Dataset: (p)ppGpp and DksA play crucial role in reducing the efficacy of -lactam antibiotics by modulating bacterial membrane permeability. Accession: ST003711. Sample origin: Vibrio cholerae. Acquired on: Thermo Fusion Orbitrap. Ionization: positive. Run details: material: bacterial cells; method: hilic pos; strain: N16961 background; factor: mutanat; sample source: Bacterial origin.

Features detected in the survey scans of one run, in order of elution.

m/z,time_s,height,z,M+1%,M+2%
129.0659,372,2.7e4,-,-,-
331.0451,372,2.4e4,-,-,-
168.0655,372,2.0e4,-,-,-
132.0656,372,1.9e4,-,-,-
887.1267,372,1.8e4,-,-,-
290.9643,372,1.7e4,-,-,-
476.9364,372,1.7e4,-,-,-
176.8753,372,1.2e4,-,-,-
288.2030,374,7.5e4,-,-,-
138.0550,374,4.4e4,-,-,-
324.0456,374,3.3e4,-,-,-
302.0636,374,3.3e4,-,-,-
283.0691,374,2.3e4,-,-,-
97.0285,374,2.2e4,-,-,-
271.0691,374,1.8e4,-,-,-
248.0530,374,1.7e4,-,-,-
76.0395,374,1.7e4,-,-,-
336.1402,374,1.6e4,-,-,-
253.0084,374,1.2e4,-,-,-
536.9574,374,1.1e4,-,-,-
195.0054,374,9.1e3,-,-,-
70.0653,374,8.9e3,-,-,-
284.1606,374,8.8e3,-,-,-
184.1445,374,8.1e3,-,-,-
213.0159,376,5.1e4,-,-,-
600.0492,376,3.9e4,-,-,-
360.0691,376,3.2e4,-,-,-
566.9681,376,2.9e4,-,-,-
330.0699,376,2.3e4,-,-,-
506.9468,376,1.8e4,-,-,-
284.0530,376,1.6e4,-,-,-
761.4086,376,1.5e4,-,-,-
150.1125,378,5.7e4,-,-,-
116.0108,378,4.5e4,-,-,-
362.0150,378,3.2e4,-,-,-
246.0374,378,3.0e4,-,-,-
101.0711,378,2.3e4,-,-,-
529.0121,378,2.2e4,-,-,-
148.0735,378,2.1e4,-,-,-
322.1246,378,1.6e4,-,-,-
